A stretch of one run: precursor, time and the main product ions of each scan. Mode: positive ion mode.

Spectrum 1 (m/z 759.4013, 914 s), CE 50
mz,intensity
699.1791,100

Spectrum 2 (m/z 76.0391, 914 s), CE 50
mz,intensity
65.8662,66
76.0394,100

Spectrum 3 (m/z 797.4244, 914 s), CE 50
mz,intensity
433.1714,100
438.8596,79
768.9755,82
778.5602,82

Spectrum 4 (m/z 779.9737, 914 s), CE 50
mz,intensity
421.4167,100

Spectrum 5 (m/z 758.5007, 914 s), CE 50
mz,intensity
79.6058,36
84.0806,60
110.0713,100

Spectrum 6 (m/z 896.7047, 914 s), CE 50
mz,intensity
110.0710,100
120.0808,44
129.1024,42
159.0946,11

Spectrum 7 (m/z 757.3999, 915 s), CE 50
mz,intensity
84.0807,58
86.0964,40
110.0712,100
120.0810,34
129.1028,27

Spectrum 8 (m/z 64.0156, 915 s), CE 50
mz,intensity
51.7373,99
61.2690,100

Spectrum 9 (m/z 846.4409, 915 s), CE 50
mz,intensity
110.0711,100
120.0809,22
129.1026,39
141.1029,23

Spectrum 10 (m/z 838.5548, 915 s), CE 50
mz,intensity
110.0720,100
166.1906,52

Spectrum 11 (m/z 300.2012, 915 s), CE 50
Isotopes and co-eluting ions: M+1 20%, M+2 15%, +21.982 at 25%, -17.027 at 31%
mz,intensity
78.9997,100
115.9933,90
121.1160,89
272.7222,83

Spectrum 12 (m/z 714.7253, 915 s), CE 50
mz,intensity
1808.5426,99
2232.4792,94
2484.5735,100

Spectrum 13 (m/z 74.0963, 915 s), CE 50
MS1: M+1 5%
mz,intensity
46.0650,11
74.0963,100

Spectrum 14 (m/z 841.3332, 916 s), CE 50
mz,intensity
654.3648,100
674.3608,50
837.4387,84

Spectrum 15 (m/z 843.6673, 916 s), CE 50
mz,intensity
843.9523,100
1245.7056,76
1881.7712,71
3269.4246,83
5002.5820,89

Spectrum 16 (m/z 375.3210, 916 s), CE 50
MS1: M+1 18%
mz,intensity
97.8363,89
103.6009,84
148.4242,100

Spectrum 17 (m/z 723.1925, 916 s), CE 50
mz,intensity
645.1580,82
659.9172,100

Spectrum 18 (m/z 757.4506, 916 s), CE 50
mz,intensity
757.5145,100
5731.8970,77

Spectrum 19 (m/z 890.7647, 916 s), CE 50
mz,intensity
654.3621,100
767.4382,74
813.4313,61
820.4636,84
852.1855,49

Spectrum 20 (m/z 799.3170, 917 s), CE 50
mz,intensity
454.0183,91
574.6632,100

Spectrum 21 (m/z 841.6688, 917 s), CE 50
mz,intensity
767.4503,100
836.8463,78

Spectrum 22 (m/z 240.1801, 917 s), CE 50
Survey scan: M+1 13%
mz,intensity
67.3370,81
77.7575,96
79.3249,93
80.1736,93
111.4644,78
129.9631,100
168.0583,80

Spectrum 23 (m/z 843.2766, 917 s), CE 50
mz,intensity
431.8313,87
447.7406,75
463.2272,70
509.5588,71
536.2515,71
545.5153,73
553.5908,66
564.9273,72
602.9107,82
610.4886,60
720.3456,68
768.4548,100
832.6808,67
836.7343,76

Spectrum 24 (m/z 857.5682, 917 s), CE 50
mz,intensity
428.7176,53
637.4803,66
789.9840,100

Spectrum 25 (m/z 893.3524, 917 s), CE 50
mz,intensity
501.4429,100
654.3647,97

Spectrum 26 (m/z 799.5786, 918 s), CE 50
mz,intensity
770.4298,100

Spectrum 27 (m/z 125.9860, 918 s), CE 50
mz,intensity
64.9490,43
84.9595,99
108.0442,100

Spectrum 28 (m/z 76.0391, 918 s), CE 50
mz,intensity
49.4087,56
76.0393,100

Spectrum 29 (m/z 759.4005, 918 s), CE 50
mz,intensity
498.2624,100

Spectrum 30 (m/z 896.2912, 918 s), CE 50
mz,intensity
566.9000,100
745.6410,93

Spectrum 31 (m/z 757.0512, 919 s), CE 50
mz,intensity
466.9459,100

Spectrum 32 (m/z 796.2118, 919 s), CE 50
mz,intensity
84.0807,76
110.0715,100
292.8858,26
538.6958,23

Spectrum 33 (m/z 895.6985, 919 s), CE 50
mz,intensity
110.0713,100
120.0814,31
121.0836,17
129.1028,39
136.0751,14
184.8201,11
414.1425,11
662.8673,12
883.4301,11

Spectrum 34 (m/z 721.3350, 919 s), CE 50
mz,intensity
84.0805,44
86.0965,50
110.0714,100
120.0810,39
129.1025,39
149.1979,35
178.8883,39
196.7802,29

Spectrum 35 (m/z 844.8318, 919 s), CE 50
mz,intensity
482.6016,84
708.2838,100

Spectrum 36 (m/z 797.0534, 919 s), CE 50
mz,intensity
636.8462,57
654.3583,100
756.3385,70
767.4453,80

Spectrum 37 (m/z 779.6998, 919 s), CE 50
mz,intensity
423.6109,100
439.1060,76
440.4336,99
462.4641,87
481.3013,83
507.1377,77
521.6069,74
532.2505,84
568.9845,81
586.6698,85
607.7770,82
614.1890,86
711.5934,88
730.9609,95

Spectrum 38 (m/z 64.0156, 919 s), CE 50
mz,intensity
46.4403,100

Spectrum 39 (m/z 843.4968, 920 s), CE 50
mz,intensity
520.6655,69
615.9217,59
817.3667,80
839.0750,100
839.2747,97

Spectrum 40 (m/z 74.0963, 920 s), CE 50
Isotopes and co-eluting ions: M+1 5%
mz,intensity
46.0651,10
74.0964,100

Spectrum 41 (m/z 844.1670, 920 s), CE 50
mz,intensity
554.9376,89
816.3961,100

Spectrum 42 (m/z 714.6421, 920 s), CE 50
mz,intensity
84.0812,100
86.0970,60
122.0736,38
204.7922,44

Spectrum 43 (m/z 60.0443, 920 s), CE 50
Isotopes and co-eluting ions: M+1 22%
mz,intensity
42.0338,2
43.0178,35
60.0443,100

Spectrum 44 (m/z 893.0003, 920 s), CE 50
mz,intensity
767.4391,100

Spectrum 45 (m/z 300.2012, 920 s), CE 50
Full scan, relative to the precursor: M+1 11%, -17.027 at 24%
mz,intensity
63.9426,95
85.9145,98
99.9380,96
142.1786,100

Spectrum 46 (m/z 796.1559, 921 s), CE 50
mz,intensity
84.0808,92
110.0712,100
248.9566,54
470.2878,66

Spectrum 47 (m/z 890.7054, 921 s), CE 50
mz,intensity
593.3331,54
654.3637,78
659.7239,56
762.4133,63
767.4478,100
883.7177,70

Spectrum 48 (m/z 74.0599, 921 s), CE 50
mz,intensity
46.0651,100
74.0603,8

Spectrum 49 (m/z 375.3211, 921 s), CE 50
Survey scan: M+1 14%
mz,intensity
55.6148,100
90.3539,86
101.9387,85
163.9792,92

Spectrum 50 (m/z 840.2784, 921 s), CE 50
mz,intensity
110.0714,100
120.0808,62
129.1021,36
255.0286,32
280.1797,31
435.8004,36
581.4991,38

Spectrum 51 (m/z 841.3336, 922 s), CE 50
mz,intensity
474.1126,44
506.8952,43
553.3064,45
654.3586,91
726.3765,47
757.4023,57
767.4500,100
770.9313,54
772.9113,50
825.4227,58

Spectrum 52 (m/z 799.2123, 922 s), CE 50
mz,intensity
630.6563,100

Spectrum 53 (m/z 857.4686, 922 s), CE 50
mz,intensity
661.3983,100

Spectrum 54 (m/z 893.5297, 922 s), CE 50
mz,intensity
588.7254,100

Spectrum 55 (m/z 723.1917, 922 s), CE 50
mz,intensity
84.0807,77
86.0963,70
110.0713,100
120.0807,44
129.1022,52
379.3205,28

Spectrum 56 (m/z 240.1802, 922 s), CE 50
mz,intensity
68.4061,54
91.6993,62
103.0977,55
122.4211,58
228.4206,100

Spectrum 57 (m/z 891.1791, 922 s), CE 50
mz,intensity
445.2209,79
484.2843,67
553.3123,87
654.3687,91
699.8293,75
749.4431,78
767.4412,100

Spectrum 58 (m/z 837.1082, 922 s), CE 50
mz,intensity
110.0714,100
196.2512,41
464.0856,46
472.1307,44
598.3998,53
727.3429,49

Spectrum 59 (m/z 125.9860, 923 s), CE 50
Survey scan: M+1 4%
mz,intensity
64.9135,43
84.9597,68
108.0443,100

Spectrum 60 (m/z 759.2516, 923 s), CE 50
mz,intensity
758.2568,77
1296.9316,77
2170.1296,81
4871.5444,100

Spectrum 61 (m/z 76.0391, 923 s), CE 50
mz,intensity
42.5226,47
59.9420,55
67.1648,47
68.6887,51
76.0394,100

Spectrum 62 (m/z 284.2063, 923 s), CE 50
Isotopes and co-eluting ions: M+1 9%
mz,intensity
61.6522,92
75.0369,85
79.4835,83
84.1206,100
156.5986,92
166.1600,80
257.6058,91
268.5359,94

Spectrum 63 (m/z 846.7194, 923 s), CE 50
mz,intensity
110.0712,100
120.0809,29
129.1026,27
176.9809,10

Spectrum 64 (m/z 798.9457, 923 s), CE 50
mz,intensity
767.4519,100

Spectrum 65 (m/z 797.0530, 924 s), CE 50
mz,intensity
517.4042,97
530.9926,82
776.3829,100

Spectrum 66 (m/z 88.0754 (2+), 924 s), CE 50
mz,intensity
43.0178,15
44.0496,6
44.0520,6
54.0913,7
55.4003,6
62.3626,6
70.0651,41
88.0756,100
94.0099,6
100.8623,8

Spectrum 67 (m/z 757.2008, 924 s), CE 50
mz,intensity
573.2460,58
753.9070,72
757.2102,100

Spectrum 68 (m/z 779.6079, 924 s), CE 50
mz,intensity
405.3786,83
454.2859,77
463.3892,76
478.1292,81
510.8627,85
513.1527,87
543.1613,84
569.3333,79
638.3164,88
683.1921,92
735.3816,86
743.6128,86
757.7312,100
774.8616,100

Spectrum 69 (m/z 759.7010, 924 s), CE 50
mz,intensity
414.2951,94
416.5820,76
437.8807,78
471.3733,81
488.3225,85
531.0958,99
647.1085,79
670.3005,78
727.9567,82
732.6688,100

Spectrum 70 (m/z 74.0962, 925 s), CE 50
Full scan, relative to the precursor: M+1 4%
mz,intensity
46.0651,10
74.0964,100

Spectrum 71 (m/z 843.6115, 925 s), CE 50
mz,intensity
506.4316,100
767.4498,96

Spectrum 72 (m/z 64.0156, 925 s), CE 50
mz,intensity
57.9744,100

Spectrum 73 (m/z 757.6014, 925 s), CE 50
mz,intensity
1142.5439,100
1580.2201,92

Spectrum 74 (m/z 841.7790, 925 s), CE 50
mz,intensity
461.5318,100
561.3012,95

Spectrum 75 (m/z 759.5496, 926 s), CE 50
mz,intensity
759.4546,100
806.1958,65
1742.7568,76

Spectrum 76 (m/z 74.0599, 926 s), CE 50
mz,intensity
46.0651,100
74.0601,8

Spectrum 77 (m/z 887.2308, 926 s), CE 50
mz,intensity
110.0713,100
144.9203,46
166.2580,44
196.3249,48
630.9992,50

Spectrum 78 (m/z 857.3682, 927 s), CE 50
mz,intensity
425.9990,99
477.6248,96
682.8921,100

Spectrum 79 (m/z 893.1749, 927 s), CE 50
mz,intensity
965.6186,100
989.2416,82
1098.0348,86

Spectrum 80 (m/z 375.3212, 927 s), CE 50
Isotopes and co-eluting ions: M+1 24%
mz,intensity
53.3331,83
67.3279,79
68.9074,100
85.4099,69
86.4962,78
94.6622,82
137.6737,78
228.4192,96
228.4445,92
246.7809,88

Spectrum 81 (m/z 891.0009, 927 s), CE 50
mz,intensity
467.1899,52
508.0615,49
553.3181,66
654.3655,93
767.4429,100
863.4808,62
888.9920,63

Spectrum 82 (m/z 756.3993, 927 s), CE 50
mz,intensity
137.6366,92
715.8385,100
724.7297,92

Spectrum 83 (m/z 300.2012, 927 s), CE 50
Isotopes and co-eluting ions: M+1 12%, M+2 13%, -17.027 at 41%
mz,intensity
74.0278,91
113.0803,89
189.9375,91
202.0942,100
288.8836,90

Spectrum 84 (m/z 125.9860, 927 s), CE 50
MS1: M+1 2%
mz,intensity
56.0676,39
58.8903,42
84.9597,43
108.0446,100

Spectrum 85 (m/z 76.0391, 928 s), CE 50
mz,intensity
50.0574,40
52.2957,46
53.0227,41
53.8075,45
62.2515,41
67.7118,43
76.0395,100

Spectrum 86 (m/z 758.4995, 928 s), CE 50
mz,intensity
84.0809,63
86.0961,53
100.0322,28
110.0716,100
120.0805,30
129.1025,47
554.8018,30

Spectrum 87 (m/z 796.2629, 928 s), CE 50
mz,intensity
84.0807,88
86.0965,70
110.0716,100
120.0809,42
129.1027,48
186.0419,33
186.1241,33
190.9106,37
199.9801,35
256.8774,36
734.9675,46

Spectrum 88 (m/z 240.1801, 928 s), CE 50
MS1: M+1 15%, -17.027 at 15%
mz,intensity
52.7279,97
129.7354,100

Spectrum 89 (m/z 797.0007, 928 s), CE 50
mz,intensity
467.1920,100
530.9658,85
578.0654,89
769.4387,75

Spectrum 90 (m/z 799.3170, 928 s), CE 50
mz,intensity
636.8324,86
654.3621,90
767.4514,100

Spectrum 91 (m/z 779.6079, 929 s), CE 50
mz,intensity
527.3607,100

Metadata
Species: Homo sapiens (uninfected)
Instrument: Thermo Orbitrap Exploris 240
Treatment: vehicle (DMSO)
Material: red blood cells
Time: 12 h
Health: uninfected
Sample: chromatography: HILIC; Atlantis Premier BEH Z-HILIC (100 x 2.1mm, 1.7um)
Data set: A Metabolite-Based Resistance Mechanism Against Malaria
